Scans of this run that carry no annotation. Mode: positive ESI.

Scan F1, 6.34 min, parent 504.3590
MAIN PEAKS at m/z 504.3573, 446.2692, 445.2693, 259.1424, 104.1047.
OTHER PEAKS at m/z 419.1912, 393.2854, 345.2750, 236.1539, 231.1040, 168.0791, 150.0641, 135.1126, 123.1184.

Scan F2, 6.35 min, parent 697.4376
MAIN PEAKS at m/z 636.1779, 632.2485, 601.2604, 593.2409, 584.3115, 565.2791, 373.2601, 373.2332, 373.1909, 357.1464, 318.2310, 311.1313, 307.1667, 243.1381.

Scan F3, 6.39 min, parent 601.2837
MAIN PEAKS at m/z 420.2737, 413.3055, 404.2000, 387.2951, 343.0293, 313.2731, 293.0675, 275.0405, 270.9818, 237.1653, 158.9624, 121.0607, 109.0943, 105.0744.

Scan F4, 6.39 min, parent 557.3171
MAIN PEAKS at m/z 331.2850, 314.2780, 313.2741, 240.2348, 239.2368, 165.1640, 137.1314.
OTHER PEAKS at m/z 315.2861, 257.2459, 221.2233, 170.1246, 151.1469, 123.1121, 109.1006.

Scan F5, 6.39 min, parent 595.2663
MAIN PEAKS at m/z 593.4376, 535.2686, 489.2375, 387.2607, 376.2130, 369.2225, 306.0494, 290.1244, 282.9829, 264.9694, 242.9686, 228.9545, 222.0764, 208.1402.

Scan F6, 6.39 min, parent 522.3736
MAIN PEAKS at m/z 445.2741, 339.2911, 184.0714, 145.0487, 104.1061.
OTHER PEAKS at m/z 505.3566, 370.1653, 345.2174, 340.2801, 282.2662, 278.2083, 265.9867, 237.1649, 186.0816.

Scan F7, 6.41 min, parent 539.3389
MAIN PEAKS at m/z 537.4018, 537.3375, 483.2359, 426.1567, 375.2097, 287.2278, 274.1300, 220.1908, 209.0770, 189.9308, 175.0686, 161.1326, 145.0999, 143.0826.

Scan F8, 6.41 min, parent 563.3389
MAIN PEAKS at m/z 507.2402, 440.0772, 409.3052, 347.2242, 288.9354, 249.1622, 241.0952, 226.9583, 214.1230, 159.0902, 139.0079, 132.0982, 105.1121, 104.1046.

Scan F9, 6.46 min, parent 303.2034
MAIN PEAKS at m/z 183.0983, 182.0912, 167.0696, 139.0744, 122.0729.
OTHER PEAKS at m/z 246.9923, 181.0860, 154.0954, 150.0617, 140.0795, 125.1540, 117.0496, 111.0782, 105.0708.

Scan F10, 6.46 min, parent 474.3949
MAIN PEAKS at m/z 456.3649, 236.1463.
OTHER PEAKS at m/z 457.3655, 361.2467, 343.2295, 293.1481, 269.0586, 238.1507, 237.1467, 229.0366, 199.0471, 173.0721, 166.0524, 136.9293.

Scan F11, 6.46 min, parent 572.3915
MAIN PEAKS at m/z 185.0760, 184.0710, 104.1079.
OTHER PEAKS at m/z 570.3350, 495.1716, 468.3115, 467.3036, 389.3011, 386.2330, 340.8517, 314.8886, 252.8790, 249.1709, 186.0758.

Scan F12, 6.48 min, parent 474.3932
MAIN PEAKS at m/z 472.3738, 457.4536, 457.3764, 456.3615, 370.3094, 309.2318, 291.2192, 237.1523, 236.1464, 163.1060, 147.1070, 144.0997, 130.0728, 128.0696.

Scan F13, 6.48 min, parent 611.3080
MAIN PEAKS at m/z 591.3668, 567.2962, 551.2853, 478.1312, 469.1913, 365.1153, 281.1861, 251.1823, 249.1109, 187.1510, 176.1626, 135.0749, 129.9888, 95.0459.

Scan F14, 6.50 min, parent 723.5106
MAIN PEAKS at m/z 720.4656, 705.2158, 593.7697, 584.7404, 549.1845, 533.8231, 529.2485, 441.8939, 428.1668, 409.2798, 350.9184, 343.2368, 326.9026, 135.1165.

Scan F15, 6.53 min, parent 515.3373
MAIN PEAKS at m/z 513.2809, 474.2868, 393.1823, 371.2016, 362.2605, 355.8908, 343.1846, 268.9373, 238.9788, 226.1268, 163.1083, 156.0268, 104.1233, 104.1048.

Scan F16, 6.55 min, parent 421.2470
MAIN PEAKS at m/z 321.1410, 221.0514, 146.9793, 120.9636.
OTHER PEAKS at m/z 419.2964, 355.2056, 352.1850, 347.2520, 322.1446, 191.1797, 147.9874, 142.0861, 138.0187, 123.1159.

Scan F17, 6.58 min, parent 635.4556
MAIN PEAKS at m/z 607.3666, 564.1769, 497.0266, 409.3075, 371.2219, 341.1887, 336.2519, 289.0966, 288.9173, 216.9123, 199.1058, 158.0896, 153.0482, 111.0795.

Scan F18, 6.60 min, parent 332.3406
MAIN PEAKS at m/z 241.2718, 240.2661, 107.0891, 91.0545.
OTHER PEAKS at m/z 216.0463, 185.1285, 177.0304, 176.8980, 166.8821, 155.0891, 129.0680, 122.0149, 120.0051, 92.0605.

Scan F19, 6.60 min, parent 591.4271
MAIN PEAKS at m/z 589.3117, 438.1750, 401.2198, 373.2304, 372.2967, 353.2128, 313.1822, 293.1044, 288.9176, 272.9119, 243.9339, 227.1854, 158.9646, 133.0267.

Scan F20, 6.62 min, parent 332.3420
MAIN PEAKS at m/z 313.1851, 271.2437, 241.2681, 240.2646, 187.0776, 181.1101, 167.0670, 134.9408, 130.0456, 121.0988, 116.0613, 109.1022, 95.0867, 91.0537.

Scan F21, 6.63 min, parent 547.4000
MAIN PEAKS at m/z 545.2740, 485.2511, 472.2745, 437.2998, 370.9685, 365.1877, 325.1490, 269.9179, 267.9433, 236.1501, 194.9271, 184.0718, 120.0878, 104.1073.

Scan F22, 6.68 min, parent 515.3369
MAIN PEAKS at m/z 513.3241, 497.3335, 429.0322, 394.1862, 250.1237, 240.9740, 226.9841, 213.1741, 200.9441, 193.0812, 162.0581, 161.1321, 158.9643, 103.0419.

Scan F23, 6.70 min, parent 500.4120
MAIN PEAKS at m/z 482.3763, 237.1505, 236.1463.
OTHER PEAKS at m/z 484.4029, 466.2980, 442.2363, 438.3942, 339.2950, 311.2363, 294.9666, 149.1268, 144.0978, 133.0905, 109.1020.

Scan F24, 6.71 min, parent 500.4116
MAIN PEAKS at m/z 482.3833, 236.1476.
OTHER PEAKS at m/z 498.3770, 495.0504, 483.3882, 418.3323, 395.1904, 327.2993, 321.2063, 298.1512, 281.0961, 237.1540, 236.0195, 155.0121.

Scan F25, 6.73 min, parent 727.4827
MAIN PEAKS at m/z 724.4404, 616.0998, 576.3538, 505.9364, 392.8951, 384.1238, 382.2110, 376.2541, 370.2159, 359.2146, 331.9127, 275.2508, 262.1050, 214.9590.

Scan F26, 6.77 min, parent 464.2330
MAIN PEAKS at m/z 464.2377, 462.4056, 462.2405, 447.2807, 420.1891, 419.1719, 394.2204, 318.0989, 316.1210, 279.1066, 250.1827, 188.0800, 166.0878, 149.0610.

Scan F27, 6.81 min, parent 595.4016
MAIN PEAKS at m/z 593.3672, 575.4078, 564.4516, 482.3661, 458.2883, 401.1750, 398.8981, 361.6515, 358.2343, 324.8828, 235.1366, 205.1981, 184.0762, 127.1141.

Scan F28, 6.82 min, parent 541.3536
MAIN PEAKS at m/z 539.8453, 438.2032, 426.3279, 351.1391, 349.1058, 339.1635, 335.1947, 317.1208, 276.1098, 275.1252, 250.9962, 223.1295, 221.1125, 121.0974.

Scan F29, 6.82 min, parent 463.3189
MAIN PEAKS at m/z 461.4037, 430.2556, 419.1996, 378.1914, 377.1848, 346.1484, 337.1506, 336.1610, 302.9365, 217.1119, 194.9262, 186.0878, 149.1295, 141.0516.

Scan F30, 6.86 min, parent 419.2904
MAIN PEAKS at m/z 371.2113, 363.1691, 353.2119, 335.1840, 333.1670, 293.1330, 234.1528, 233.0729, 187.0782, 171.0819, 161.1402, 142.0604, 127.0361, 112.0498.

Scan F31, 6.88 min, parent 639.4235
MAIN PEAKS at m/z 622.3890, 621.3832, 582.3479, 571.1733, 547.3347, 504.2541, 485.3047, 468.3062, 467.2876, 288.9117, 273.1883, 263.1022, 207.1390, 196.1103.

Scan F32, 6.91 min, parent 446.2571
MAIN PEAKS at m/z 413.2921, 384.2216, 377.2201, 376.2428, 361.1903, 357.1733, 343.0381, 315.1926, 283.3096, 276.0506, 274.1360, 257.1571, 251.0217, 194.9300.

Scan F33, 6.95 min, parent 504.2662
MAIN PEAKS at m/z 502.2649, 467.3007, 466.2928, 449.3367, 444.2381, 421.2766, 420.2535, 379.1415, 308.2159, 304.9368, 255.0834, 248.9210, 194.1121, 184.0503.

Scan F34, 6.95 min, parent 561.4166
MAIN PEAKS at m/z 549.3089, 517.0611, 504.2678, 503.2795, 502.2747, 481.2680, 463.1566, 451.2668, 431.0940, 376.8933, 336.7507, 149.0914, 132.9836, 107.9660.

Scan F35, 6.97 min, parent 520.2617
MAIN PEAKS at m/z 518.3799, 517.3752, 371.1240, 347.2029.
OTHER PEAKS at m/z 518.3247, 455.2074, 451.2754, 402.1946, 356.2767, 342.1815, 327.2933, 184.0801, 180.9558, 173.0735.

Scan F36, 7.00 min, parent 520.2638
MAIN PEAKS at m/z 518.4184, 518.3701, 517.3717, 481.3410, 371.1497, 315.0484, 295.6862, 286.1277, 272.9438, 253.1805, 229.1607, 196.9697, 194.9999, 123.0460.

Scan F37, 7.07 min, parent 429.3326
MAIN PEAKS at m/z 398.2709, 323.2644, 301.2005, 287.1650, 266.2035, 256.1528, 248.9262, 247.0363, 237.9223, 213.1569, 204.1392, 177.1256, 158.9645, 149.0398.

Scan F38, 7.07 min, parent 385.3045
MAIN PEAKS at m/z 373.2224, 370.3137, 361.2320, 337.2352, 335.1625, 326.1658, 307.1638, 301.1625, 298.9527, 233.9391, 221.1158, 158.9695, 102.0646, 98.9740.

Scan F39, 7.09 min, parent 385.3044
MAIN PEAKS at m/z 319.1559, 317.1396, 298.9394, 296.9264, 280.1600, 264.8872, 259.0921, 229.1878, 187.1026, 184.0714, 169.1213, 163.1472, 157.0285, 109.1004.

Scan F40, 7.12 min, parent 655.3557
MAIN PEAKS at m/z 653.3970, 653.3760, 597.3268, 580.2150, 388.2447, 352.2650, 344.2022, 323.2698, 307.2073, 281.0946, 236.2443, 226.9490, 177.1134, 149.0503.

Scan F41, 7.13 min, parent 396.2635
MAIN PEAKS at m/z 396.2620, 359.2465, 341.2725, 329.1391, 313.1973, 288.2025, 285.1764, 284.1641, 283.1667, 262.9254, 235.1501, 221.0992, 220.0171, 143.0866.

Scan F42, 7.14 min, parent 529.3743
MAIN PEAKS at m/z 527.3913, 513.2485, 499.3542, 497.3416, 494.3269, 457.0092, 391.1475, 303.1737, 243.9316, 231.1086, 220.1039, 158.9655, 101.0562, 95.0484.

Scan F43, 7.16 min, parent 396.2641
MAIN PEAKS at m/z 394.2120, 339.1794, 283.1678, 257.1162, 248.1203, 218.0403, 183.0576, 159.0034, 139.0666, 119.0783.
OTHER PEAKS at m/z 277.1932, 215.1348, 157.0934, 129.0719.

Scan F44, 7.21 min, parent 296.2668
MAIN PEAKS at m/z 142.0854.
OTHER PEAKS at m/z 271.1595, 237.1132, 232.9393, 198.8935, 158.9373, 158.1204, 143.0894, 121.1032, 111.0408, 108.0802, 106.0723, 97.0729, 95.0821.

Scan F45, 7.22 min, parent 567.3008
MAIN PEAKS at m/z 550.5541, 550.2273, 549.2858, 529.3330, 475.2262, 435.3392, 348.9251, 311.0977, 310.9292, 309.2015, 291.1592, 226.9549, 173.0784, 158.9615.

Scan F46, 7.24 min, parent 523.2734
MAIN PEAKS at m/z 521.3461, 521.1962, 520.3242, 490.8371, 463.3447, 397.1372, 353.9734, 351.1968, 351.1334, 321.1828, 297.0229, 226.9401, 183.0336, 173.0818.

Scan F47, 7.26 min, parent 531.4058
MAIN PEAKS at m/z 528.2193, 495.3437, 393.8506, 344.2002, 317.6920, 300.9724, 293.9974, 277.1428, 265.0422, 262.9210, 237.1125, 192.9926, 173.0805, 107.0869.

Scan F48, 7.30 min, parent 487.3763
MAIN PEAKS at m/z 470.3523, 451.2776, 393.8745, 375.2476, 367.1950, 309.1727, 247.2053, 211.0699, 191.1062, 173.1041, 156.1094, 149.1273, 136.1156, 121.1129.

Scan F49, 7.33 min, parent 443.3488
MAIN PEAKS at m/z 441.2712, 423.1626, 417.3040, 410.2746, 276.8717, 261.1238, 240.1535, 206.9614, 184.0659, 177.1682, 121.1218, 121.0999, 113.0920, 109.0983.

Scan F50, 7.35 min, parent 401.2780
MAIN PEAKS at m/z 399.3085, 336.1390, 295.1173, 279.2038, 259.2450, 184.1248, 177.1041, 135.1118, 129.9842, 113.0959, 105.0046.
OTHER PEAKS at m/z 199.1424, 131.0870, 129.0714.

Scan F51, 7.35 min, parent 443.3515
MAIN PEAKS at m/z 441.6510, 411.2710, 385.1656, 377.1538, 367.1754, 291.1545, 289.0866, 252.1827, 220.9290, 201.1217, 195.1104, 171.1143, 137.0970, 95.0828.

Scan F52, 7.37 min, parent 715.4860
MAIN PEAKS at m/z 695.4665, 645.1595, 602.3794, 587.7614, 577.1742, 513.1146, 366.7140, 353.2005, 337.1577, 295.1822, 288.1804, 194.0914, 185.1036, 107.9659.

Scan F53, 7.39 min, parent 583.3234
MAIN PEAKS at m/z 566.2921, 505.2869, 477.3044, 436.2262, 385.3062, 261.0746, 195.0964, 181.1125, 174.9547, 158.9591, 157.0828, 134.9985, 132.0869, 107.9679.

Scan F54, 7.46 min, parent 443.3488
MAIN PEAKS at m/z 441.1627, 379.1709, 334.2231, 331.2173, 323.2323, 226.9783, 173.0937, 168.9348, 155.1064, 125.0940, 121.0582, 119.9048, 116.0721, 107.9641.

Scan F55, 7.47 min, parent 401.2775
MAIN PEAKS at m/z 399.3037, 341.1751, 332.2460, 251.1001, 224.0817, 205.9085, 101.0576.
OTHER PEAKS at m/z 342.1835, 335.9893, 290.2179, 265.1811, 232.1492, 148.1273, 110.9726.

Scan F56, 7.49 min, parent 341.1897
MAIN PEAKS at m/z 251.0958, 221.0855, 211.0699, 210.0470, 183.0368, 166.0382, 166.0222, 165.0219, 153.0171, 120.0134, 119.0864, 117.0688, 111.9785, 105.0004.

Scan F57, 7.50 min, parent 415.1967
MAIN PEAKS at m/z 348.2000, 347.1912, 231.1675, 206.0711, 173.0879, 139.0635, 129.9863, 106.0758, 91.0549.
OTHER PEAKS at m/z 357.1761, 323.1919, 311.1872, 301.0684, 255.1338.

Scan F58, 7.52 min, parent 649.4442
MAIN PEAKS at m/z 348.1974, 347.1910, 337.2652, 335.2544, 333.2346.
OTHER PEAKS at m/z 647.4499, 422.2422, 335.1691, 323.1881, 310.1106, 291.2258, 278.2169, 226.9599, 190.0892.

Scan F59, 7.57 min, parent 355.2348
MAIN PEAKS at m/z 314.2042, 305.2060, 303.1778, 286.1743, 285.1721, 267.1632, 251.1131, 229.0515, 223.0865, 189.0890, 175.0706, 167.1440, 165.0971, 98.9758.

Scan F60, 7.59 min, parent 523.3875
MAIN PEAKS at m/z 273.1786.
OTHER PEAKS at m/z 521.2838, 521.2429, 465.3101, 375.1231, 303.1855, 273.0260, 240.1432, 226.9806, 181.0749, 174.0714, 151.1386, 111.0417, 95.0885.

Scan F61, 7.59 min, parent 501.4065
MAIN PEAKS at m/z 274.1715, 273.1777.
OTHER PEAKS at m/z 441.3286, 359.1196, 329.2741, 307.1768, 303.1658, 291.1881, 285.2047, 273.2299, 267.1583, 239.0988, 226.0491, 158.9623.

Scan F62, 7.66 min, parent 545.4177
MAIN PEAKS at m/z 542.4631, 501.3262, 443.2136, 433.2650, 433.1776, 375.2516, 324.8835, 280.2163, 275.9219, 254.9186, 235.1676, 225.1650, 111.1176, 111.0798.

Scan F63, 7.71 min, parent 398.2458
MAIN PEAKS at m/z 269.1029, 268.0958, 266.0817, 252.0679, 241.1035, 240.0986, 150.0281, 149.0223.
OTHER PEAKS at m/z 381.1974, 297.1289, 191.1091, 164.0685, 138.0897, 125.0943.

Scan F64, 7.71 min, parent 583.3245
MAIN PEAKS at m/z 515.2504, 455.2022, 445.1606, 435.2524, 392.1226, 391.1154, 373.1002, 368.1920, 287.1151, 267.1857, 257.1131.
OTHER PEAKS at m/z 393.1300, 226.9428, 186.0832.

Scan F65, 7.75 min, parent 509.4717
MAIN PEAKS at m/z 238.2272, 237.2165, 220.2143, 219.2043, 167.1391, 153.1284, 149.1326, 135.1128, 125.1298, 123.1143, 121.1009, 107.0830, 98.0989, 97.0629.

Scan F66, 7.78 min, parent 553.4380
MAIN PEAKS at m/z 300.1967, 299.1945.
OTHER PEAKS at m/z 551.2632, 515.3231, 477.2232, 471.1559, 445.1390, 331.2176, 312.1945, 301.1870, 300.8555, 262.9246, 226.9485, 150.1231.

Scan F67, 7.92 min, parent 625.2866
MAIN PEAKS at m/z 607.2724, 607.2399, 568.2671, 566.2559, 565.2395, 548.2455, 538.2567, 521.2479, 491.2207, 466.2376, 465.2314, 343.2015, 288.9210, 220.9331.

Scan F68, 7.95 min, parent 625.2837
MAIN PEAKS at m/z 623.4414, 608.2618, 607.2627, 605.4519, 548.2451, 540.3333, 538.2627, 534.2351, 461.3929, 343.1964, 325.2117, 288.9198, 226.9478, 216.9281.

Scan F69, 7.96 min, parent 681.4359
MAIN PEAKS at m/z 654.0884, 630.8392, 621.3870, 603.3751, 589.3336, 559.1409, 527.3279, 527.2922, 509.3043, 364.2188, 281.1030, 249.1240, 226.9502, 200.9528.

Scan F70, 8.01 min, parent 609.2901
MAIN PEAKS at m/z 592.3707, 592.2601, 591.2609, 591.0257, 559.2359, 551.2690, 532.2786, 531.2390, 476.2290, 340.9303, 302.2108, 277.1537, 273.0605, 219.1793.

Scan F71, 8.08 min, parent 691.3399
MAIN PEAKS at m/z 658.4736, 625.0795, 580.0875, 532.2297, 472.9242, 377.2050, 352.8948, 350.9832, 336.9138, 226.9495, 216.9188, 214.1257, 200.9538, 109.1086.

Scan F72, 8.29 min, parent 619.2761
MAIN PEAKS at m/z 617.2526, 591.2587, 560.2441, 559.2181, 558.2612, 558.2293, 546.2217, 545.3167, 545.2266, 543.2158, 515.2480, 501.2254, 434.0930, 339.2221.

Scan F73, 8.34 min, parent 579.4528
MAIN PEAKS at m/z 301.2083.
OTHER PEAKS at m/z 577.4160, 548.2300, 430.2169, 345.2130, 319.2090, 302.2057, 297.8665, 297.0290, 295.1865, 200.9454, 174.9420, 167.0853, 119.0837.

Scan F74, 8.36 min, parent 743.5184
MAIN PEAKS at m/z 604.3076, 587.3825, 495.1624, 463.2753, 408.3635, 361.9025, 347.1722, 336.9234, 333.8963, 301.2217, 226.9547, 200.9464, 128.9543, 101.0600.

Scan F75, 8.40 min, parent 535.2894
MAIN PEAKS at m/z 533.6652, 533.4216, 533.2635, 515.2537, 515.2164, 508.2920, 488.2307, 464.2794, 447.2166, 436.2665, 435.2611, 262.9204, 226.9613, 190.1480.

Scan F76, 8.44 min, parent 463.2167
MAIN PEAKS at m/z 403.2901, 357.2338, 339.2120, 328.2241, 327.2272, 321.2131, 181.1567, 135.1140.
OTHER PEAKS at m/z 417.2780, 337.2051, 232.0945, 191.0726, 125.0915, 119.0821.

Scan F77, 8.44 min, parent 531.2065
MAIN PEAKS at m/z 529.3778, 529.3024, 502.1466, 443.2709, 328.2317, 327.2213, 321.2700, 277.3347, 242.1583, 226.9477, 221.0412, 158.9590, 138.0609.
OTHER PEAKS at m/z 339.2365.

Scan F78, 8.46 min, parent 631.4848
MAIN PEAKS at m/z 629.4803, 328.2309, 327.2276, 226.9527.
OTHER PEAKS at m/z 610.4779, 599.3704, 531.1785, 419.2898, 341.2123, 329.2295, 328.2971, 289.1379, 246.2174, 158.9631.

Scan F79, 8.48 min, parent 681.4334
MAIN PEAKS at m/z 615.5259, 603.4148, 590.3549, 577.3278, 527.3168, 467.3007, 461.3172, 435.2450, 333.1052, 328.2267, 327.2333, 301.2021, 226.9525, 177.0895.

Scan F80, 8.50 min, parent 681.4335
MAIN PEAKS at m/z 679.4031, 665.8196, 663.4156, 643.2743, 565.3062, 501.8824, 410.9869, 403.2808, 379.9091, 301.2950, 271.9897, 268.9327, 200.9480, 164.9165.

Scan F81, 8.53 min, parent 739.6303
MAIN PEAKS at m/z 468.2537, 467.1604, 398.8929, 383.3142, 382.3185, 381.3490, 381.3007, 380.2964, 380.2615, 377.2404, 315.2217, 301.1978, 243.9420, 173.0757.

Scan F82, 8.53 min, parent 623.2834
MAIN PEAKS at m/z 621.3923, 548.2029, 543.1876, 540.0369, 503.3050, 372.9042, 332.0734, 329.2253, 293.1696, 280.9069, 265.2179, 262.8733, 246.9400, 200.9459.

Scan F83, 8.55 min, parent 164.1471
MAIN PEAKS at m/z 149.1221, 135.1009, 134.0957.
OTHER PEAKS at m/z 150.1233, 148.1135, 120.0817, 53.0390.

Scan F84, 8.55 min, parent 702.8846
MAIN PEAKS at m/z 430.9189, 419.9880, 362.9240, 294.9418, 226.9519, 158.9610.
OTHER PEAKS at m/z 699.4064, 572.8541, 556.8810, 424.2979, 362.9978, 346.1498, 317.2037, 144.0986.

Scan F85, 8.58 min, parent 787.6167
MAIN PEAKS at m/z 717.4214, 650.8654, 634.8864, 630.1713, 514.9038, 464.1800, 430.9116, 379.9218, 378.9185, 242.9159, 226.9495, 216.9339, 158.9649, 118.0512.

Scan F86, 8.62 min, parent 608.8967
MAIN PEAKS at m/z 336.9293, 336.2275, 226.9444, 200.9484.
OTHER PEAKS at m/z 607.2362, 564.2686, 541.3458, 473.1061, 411.1187, 326.2163, 273.1750, 273.1454, 225.1262, 132.9671.

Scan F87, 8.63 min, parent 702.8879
MAIN PEAKS at m/z 688.2758, 635.6125, 572.8293, 430.9119, 362.9265, 276.9676, 227.9540, 226.9475.
OTHER PEAKS at m/z 643.2722, 532.7947, 518.3046, 490.8931, 258.9157, 200.9501.

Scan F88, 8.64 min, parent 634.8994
MAIN PEAKS at m/z 552.2495, 294.9344, 226.9498.
OTHER PEAKS at m/z 633.3298, 632.4598, 632.4136, 570.4818, 535.2722, 516.3431, 382.1561, 327.2299, 222.1612, 179.1014, 158.9608.

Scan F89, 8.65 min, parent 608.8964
MAIN PEAKS at m/z 554.8373, 279.0774, 272.9013, 249.1392, 233.1482, 226.9461, 200.9491, 174.9530, 158.9591.
OTHER PEAKS at m/z 578.3616, 383.2969, 378.9027, 336.9264, 202.9463.

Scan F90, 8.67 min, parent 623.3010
MAIN PEAKS at m/z 621.3826, 606.2869, 605.2759, 592.2578, 591.2624, 573.2610, 546.2560, 545.2474, 505.2337, 489.2444, 421.2192, 282.8841, 263.1306, 200.9482.

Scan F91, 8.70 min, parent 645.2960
MAIN PEAKS at m/z 643.4087, 627.2561, 614.2625, 605.2763, 541.2348, 538.2213, 513.5266, 507.1558, 310.8620, 283.2229, 238.9275, 226.9463, 200.9496, 164.9186.

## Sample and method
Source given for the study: Scleractinia
Mass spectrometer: maXis
Preparation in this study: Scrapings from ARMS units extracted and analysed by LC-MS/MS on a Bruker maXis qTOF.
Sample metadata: material: ARMS unit scrapings; setting: coral reef with pH gradient, Papua New Guinea; method: maXis qTOF LC-MS
Study: Papua New Guinea pH gradient ARMS
Keywords: marine, coral, ARMS
